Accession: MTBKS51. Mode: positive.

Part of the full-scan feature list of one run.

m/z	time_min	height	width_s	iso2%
574.535	16.41	9.6e1	8	-
686.550	16.41	8.2e1	3	-
555.459	16.41	8.1e1	10	-
443.341	16.41	7.5e1	7	-
544.475	16.41	7.1e1	4	-
476.415	16.41	6.6e1	14	-
610.529	16.41	6.6e1	7	-
664.680	16.41	4.8e1	4	-
355.298	16.41	4.6e1	6	-
672.648	16.41	4.0e1	3	-
405.319	16.41	3.6e1	5	-
493.442	16.42	1.0e2	16	-
547.486	16.42	1.0e2	4	-
505.442	16.42	9.4e1	14	-
656.565	16.42	8.8e1	5	-
464.416	16.42	8.4e1	11	-
367.310	16.42	7.2e1	9	-
526.537	16.42	6.9e1	10	-
613.511	16.42	6.7e1	8	-
502.412	16.42	5.9e1	4	-
897.595	16.42	5.2e1	4	-
541.554	16.42	4.2e1	6	-
512.416	16.43	1.2e2	14	-
540.541	16.43	1.2e2	4	-
491.427	16.43	1.0e2	12	-
521.479	16.43	9.7e1	6	-
450.405	16.43	8.9e1	4	-
582.602	16.43	8.8e1	2	-
598.519	16.43	8.7e1	3	-
512.524	16.43	7.1e1	4	-
890.689	16.43	6.5e1	7	-
377.307	16.43	6.4e1	4	-
368.318	16.43	6.1e1	13	-
420.360	16.43	6.0e1	7	-
834.647	16.43	5.7e1	3	-
407.336	16.43	4.9e1	13	-
365.288	16.43	4.4e1	7	-
688.516	16.43	4.4e1	5	-
898.615	16.43	4.2e1	4	-
470.471	16.43	3.9e1	5	-
854.589	16.43	3.8e1	7	-
461.277	16.43	3.2e1	7	-
510.497	16.44	1.1e2	6	-
685.539	16.44	1.0e2	8	-
477.414	16.44	9.7e1	5	-
443.336	16.44	9.3e1	10	-
519.456	16.44	9.0e1	6	-
421.351	16.44	8.7e1	41	-
533.485	16.44	8.6e1	5	-
599.515	16.44	8.5e1	7	-
518.464	16.44	8.4e1	12	-
439.389	16.44	7.5e1	4	-
581.585	16.44	7.4e1	16	-
676.663	16.44	5.7e1	4	-
533.383	16.44	5.2e1	4	-
384.361	16.44	4.6e1	8	-
322.297	16.44	4.1e1	16	-
414.401	16.44	3.7e1	4	-
577.537	16.45	9.6e1	3	-
605.570	16.45	7.8e1	8	-
575.523	16.45	7.8e1	5	-
657.553	16.45	7.4e1	5	-
627.530	16.45	7.0e1	8	-
853.573	16.45	7.0e1	5	-
412.390	16.45	6.6e1	7	-
699.583	16.45	6.4e1	4	-
141.960	16.45	4.0e1	9	-
542.560	16.45	3.4e1	5	-
423.355	16.46	1.2e2	6	-
560.507	16.46	1.2e2	24	-
659.527	16.46	8.2e1	12	-
853.582	16.46	6.9e1	7	-
846.657	16.46	6.8e1	7	-
336.295	16.46	5.5e1	7	-
291.256	16.46	5.3e1	8	-
406.343	16.46	5.2e1	19	-
472.381	16.46	4.9e1	13	-
667.539	16.46	4.4e1	3	-
588.548	16.46	9.7e1	4	-
684.582	16.46	9.4e1	4	-
377.299	16.46	7.1e1	2	-
643.545	16.46	7.0e1	3	-
421.357	16.46	6.7e1	19	-
678.680	16.46	5.8e1	4	-
569.574	16.46	5.2e1	6	-
546.493	16.47	1.0e2	6	-
527.438	16.47	9.3e1	14	-
425.385	16.47	8.9e1	4	-
802.626	16.47	8.8e1	6	-
490.428	16.47	8.5e1	7	-
146.983	16.47	7.9e1	74	-
630.597	16.47	7.6e1	15	-
540.553	16.47	7.5e1	6	-
541.446	16.47	7.4e1	10	-
393.317	16.47	6.5e1	5	-
660.510	16.47	6.1e1	4	-
354.293	16.47	6.1e1	6	-
617.580	16.47	5.4e1	4	-
638.661	16.47	5.3e1	5	-
427.396	16.47	3.8e1	5	-
620.605	16.48	1.1e2	12	-
634.613	16.48	1.0e2	7	-
451.397	16.48	9.5e1	11	-
521.470	16.48	8.9e1	4	-
466.427	16.48	8.6e1	7	-
490.439	16.48	6.8e1	4	-
412.383	16.48	6.3e1	6	-
747.573	16.48	6.0e1	15	-
291.252	16.48	5.9e1	8	-
660.651	16.48	4.7e1	4	-
688.688	16.48	3.7e1	4	-
405.314	16.48	3.7e1	5	-
395.340	16.48	3.5e1	9	-
341.271	16.48	3.2e1	6	-
579.551	16.49	8.8e1	7	-
467.427	16.49	8.1e1	10	-
765.515	16.49	7.5e1	4	-
730.485	16.49	7.3e1	5	-
498.502	16.49	6.6e1	10	-
433.349	16.49	6.1e1	8	-
673.555	16.49	5.7e1	5	-
355.295	16.49	5.1e1	3	-
470.461	16.49	3.7e1	6	-
684.591	16.50	9.5e1	6	-
448.382	16.50	7.8e1	13	-
515.426	16.50	7.1e1	7	-
795.569	16.50	5.3e1	5	-
409.359	16.50	5.2e1	5	-
384.354	16.50	4.2e1	5	-
432.356	16.50	3.4e1	6	-
758.606	16.51	9.3e1	5	-
507.467	16.51	8.6e1	6	-
583.493	16.51	8.5e1	4	-
765.525	16.51	7.3e1	7	-
699.599	16.51	6.8e1	5	-
393.321	16.51	5.9e1	4	-
809.550	16.51	5.6e1	9	-
652.677	16.51	5.0e1	6	-
632.489	16.51	4.6e1	3	-
413.380	16.51	4.2e1	5	-
370.342	16.51	4.2e1	5	-
423.359	16.51	9.8e1	6	-
616.579	16.51	9.5e1	20	-
377.307	16.51	6.4e1	4	-
666.689	16.51	4.8e1	5	-
497.384	16.51	4.0e1	9	-
615.508	16.52	1.1e2	5	-
394.346	16.52	9.6e1	14	-
461.382	16.52	9.2e1	24	-
559.476	16.52	8.9e1	4	-
464.412	16.52	8.7e1	15	-
545.461	16.52	8.7e1	5	-
533.474	16.52	7.6e1	6	-
640.576	16.52	7.6e1	6	-
103.958	16.52	5.1e1	35	-
704.709	16.52	4.6e1	4	-
215.126	16.52	3.4e1	3	-
624.602	16.53	1.0e2	5	-
650.654	16.53	7.8e1	11	-
481.444	16.53	7.5e1	9	-
547.495	16.53	7.3e1	3	-
486.386	16.53	5.6e1	10	-
406.351	16.53	5.4e1	5	-
672.646	16.53	4.3e1	4	-
763.535	16.53	3.4e1	5	-
442.416	16.53	3.4e1	3	-
604.578	16.54	1.2e2	4	-
449.371	16.54	1.1e2	2	-
535.484	16.54	1.0e2	9	-
721.500	16.54	8.0e1	6	-
492.451	16.54	7.6e1	4	-
399.299	16.54	7.2e1	5	-
474.388	16.54	6.5e1	11	-
511.399	16.54	6.0e1	4	-
881.638	16.54	3.2e1	4	-
510.494	16.55	1.1e2	25	-
698.612	16.55	7.5e1	4	-
469.425	16.55	7.5e1	3	-
553.549	16.55	7.0e1	4	-
462.398	16.55	6.9e1	5	-
381.328	16.55	6.8e1	13	-
567.466	16.55	6.6e1	4	-
714.588	16.56	1.1e2	12	-
439.392	16.56	8.8e1	8	-
530.449	16.56	7.8e1	8	-
502.416	16.56	6.5e1	6	-
758.594	16.56	6.0e1	4	-
716.557	16.56	5.3e1	8	-
352.307	16.56	5.2e1	13	-
533.364	16.56	4.4e1	5	-
494.463	16.57	1.0e2	12	-
642.558	16.57	1.0e2	4	-
543.450	16.57	9.1e1	9	-
422.374	16.57	8.8e1	8	-
558.476	16.57	7.7e1	4	-
381.321	16.57	5.3e1	5	-
688.681	16.57	4.6e1	12	-
142.099	16.57	3.1e1	9	-
670.565	16.57	1.1e2	6	-
557.459	16.57	1.1e2	4	-
587.485	16.57	1.1e2	5	-
459.352	16.57	1.0e2	8	-
631.533	16.57	8.7e1	5	-
596.605	16.57	8.5e1	4	-
518.458	16.57	8.1e1	4	-
677.476	16.57	6.2e1	6	-
630.492	16.57	6.2e1	4	-
686.649	16.57	5.1e1	8	-
583.610	16.57	3.7e1	5	-
555.556	16.57	3.5e1	3	-
659.524	16.58	1.1e2	4	-
634.616	16.58	1.0e2	8	-
735.461	16.58	9.4e1	4	-
577.551	16.58	7.0e1	6	-
672.533	16.58	6.7e1	15	-
688.533	16.58	6.2e1	9	-
423.352	16.59	9.5e1	5	-
517.438	16.59	8.8e1	9	-
616.470	16.59	8.7e1	11	-
515.426	16.59	7.7e1	5	-
645.549	16.59	6.9e1	6	-
595.595	16.59	5.9e1	5	-
355.298	16.59	5.4e1	10	-
354.286	16.59	4.9e1	4	-
403.308	16.59	4.6e1	19	-
322.293	16.59	4.3e1	12	-
338.337	16.59	3.4e1	3	-
438.394	16.60	1.2e2	6	-
618.594	16.60	9.9e1	3	-
449.382	16.60	9.6e1	5	-
411.360	16.60	6.9e1	7	-
638.654	16.60	5.8e1	7	-
497.484	16.60	5.1e1	5	-
389.289	16.60	5.1e1	10	-
500.410	16.60	4.9e1	6	-
458.362	16.60	3.8e1	6	-
546.396	16.60	3.3e1	8	-
627.537	16.61	8.8e1	7	-
475.396	16.61	8.7e1	8	-
415.304	16.61	7.5e1	22	-
393.320	16.61	6.9e1	4	-
595.509	16.61	6.6e1	6	-
639.548	16.61	6.3e1	3	-
596.492	16.61	6.0e1	6	-
453.407	16.61	5.9e1	5	-
712.626	16.61	5.3e1	7	-
385.287	16.61	4.4e1	8	-
508.474	16.62	1.1e2	12	-
628.543	16.62	1.1e2	7	-
465.407	16.62	1.0e2	12	-
533.474	16.62	9.4e1	12	-
509.466	16.62	8.2e1	3	-
443.334	16.62	7.9e1	3	-
367.307	16.62	6.8e1	5	-
618.478	16.62	6.0e1	4	-
474.399	16.62	4.7e1	9	-
629.584	16.62	3.8e1	4	-
732.571	16.62	3.7e1	3	-
659.539	16.62	9.3e1	6	-
533.464	16.62	8.1e1	5	-
540.445	16.62	7.6e1	4	-
625.529	16.62	6.4e1	3	-
740.636	16.62	5.5e1	5	-
402.289	16.62	4.9e1	4	-
696.608	16.62	4.7e1	5	-
582.498	16.63	1.2e2	4	-
626.538	16.63	1.1e2	7	-
584.493	16.63	1.0e2	16	-
559.475	16.63	9.4e1	7	-
599.505	16.63	9.2e1	11	-
423.360	16.63	9.0e1	4	-
574.443	16.63	8.5e1	2	-
429.312	16.63	7.0e1	4	-
750.566	16.63	4.2e1	4	-
832.248	16.63	3.6e1	9	-
615.501	16.64	1.2e2	9	-
549.501	16.64	1.0e2	4	-
636.645	16.64	8.9e1	5	-
577.530	16.64	8.5e1	5	-
519.462	16.64	8.2e1	9	-
644.497	16.64	7.8e1	2	-
512.521	16.64	7.0e1	7	-
663.476	16.64	6.5e1	16	-
633.598	16.64	5.3e1	4	-
715.586	16.64	5.3e1	4	-
487.381	16.65	1.0e2	26	-
640.564	16.65	8.5e1	12	-
589.532	16.65	7.5e1	7	-
645.531	16.65	7.5e1	5	-
610.626	16.65	7.4e1	8	-
511.403	16.65	5.7e1	4	-
716.568	16.65	4.8e1	6	-
679.457	16.65	4.3e1	2	-
359.236	16.65	4.0e1	10	-
608.604	16.66	1.2e2	22	-
513.411	16.66	8.3e1	4	-
517.434	16.66	8.1e1	6	-
397.335	16.66	7.9e1	10	-
742.627	16.66	5.0e1	5	-
773.616	16.66	3.6e1	4	-
702.550	16.67	1.1e2	9	-
535.492	16.67	9.9e1	7	-
521.485	16.67	8.0e1	4	-
408.358	16.67	7.9e1	11	-
630.591	16.67	7.6e1	4	-
460.369	16.67	7.2e1	7	-
707.503	16.67	6.1e1	9	-
434.371	16.67	6.1e1	10	-
658.630	16.67	4.3e1	3	-
772.623	16.67	3.7e1	3	-
450.409	16.68	1.1e2	4	-
463.398	16.68	1.0e2	24	-
507.454	16.68	1.0e2	11	-
486.390	16.68	8.8e1	5	-
471.362	16.68	6.6e1	9	-
367.304	16.68	6.4e1	4	-
655.556	16.68	6.2e1	6	-
355.291	16.68	5.7e1	7	-
665.474	16.68	3.7e1	2	-
422.354	16.68	1.1e2	5	-
481.430	16.68	1.1e2	7	-
437.379	16.68	1.1e2	11	-
261.145	16.68	1.0e2	6	-
443.338	16.68	9.0e1	15	-
617.480	16.68	8.4e1	8	-
502.424	16.68	7.3e1	7	-
273.165	16.68	6.9e1	4	-
627.547	16.68	6.5e1	5	-
381.323	16.68	6.4e1	7	-
676.678	16.68	5.0e1	5	-
674.519	16.68	4.6e1	5	-
336.289	16.68	4.5e1	4	-
702.699	16.68	3.6e1	4	-
520.477	16.69	1.1e2	19	-
449.381	16.69	1.0e2	14	-
475.388	16.69	1.0e2	5	-
537.514	16.69	1.0e2	10	-
659.531	16.69	8.4e1	3	-
397.342	16.69	8.1e1	15	-
595.589	16.69	7.2e1	4	-
457.355	16.69	6.5e1	15	-
674.671	16.69	5.3e1	4	-
624.525	16.69	5.2e1	4	-
113.135	16.69	4.4e1	3	-
733.565	16.69	3.7e1	4	-
837.591	16.69	3.6e1	6	-
384.351	16.69	3.4e1	6	-
494.453	16.70	1.2e2	18	-
479.427	16.70	1.0e2	30	-
495.452	16.70	8.7e1	11	-
798.596	16.70	8.5e1	3	-
509.477	16.70	8.1e1	4	-
670.580	16.70	7.9e1	4	-
403.300	16.70	5.2e1	7	-
708.513	16.70	4.6e1	8	-
409.359	16.70	4.1e1	9	-
783.582	16.71	1.2e2	5	-
437.377	16.71	1.1e2	29	-
620.608	16.71	1.1e2	6	-
415.299	16.71	9.6e1	12	-
503.415	16.71	9.0e1	5	-
532.470	16.71	9.0e1	7	-
407.338	16.71	5.0e1	6	-
472.380	16.71	3.9e1	4	-
557.453	16.72	9.3e1	9	-
481.442	16.72	8.9e1	11	-
582.490	16.72	8.2e1	4	-
439.389	16.72	7.6e1	11	-
581.571	16.72	7.4e1	7	-
624.641	16.72	7.4e1	11	-
705.530	16.72	6.5e1	6	-
291.253	16.72	5.5e1	30	-
561.498	16.73	1.1e2	3	-
507.463	16.73	1.0e2	8	-
372.321	16.73	9.6e1	3	-
493.442	16.73	8.4e1	7	-
467.418	16.73	7.5e1	5	-
354.292	16.73	5.8e1	14	-
349.295	16.73	4.5e1	5	-
583.612	16.73	4.0e1	6	-
473.372	16.73	9.3e1	13	-
609.609	16.73	7.6e1	6	-
673.562	16.73	6.6e1	2	-
377.302	16.73	6.4e1	5	-
671.557	16.73	5.8e1	3	-
712.623	16.73	5.5e1	3	-
498.505	16.73	5.1e1	11	-
358.267	16.73	3.3e1	5	-
548.510	16.74	1.2e2	14	-
582.594	16.74	9.1e1	18	-
597.507	16.74	7.4e1	11	-
687.571	16.74	6.7e1	4	-
433.350	16.74	5.5e1	9	-
458.370	16.74	3.5e1	4	-
927.275	16.74	3.3e1	4	-
802.646	16.74	3.2e1	6	-
563.508	16.75	1.1e2	5	-
591.539	16.75	1.0e2	5	-
558.485	16.75	9.0e1	8	-
380.327	16.75	8.9e1	14	-
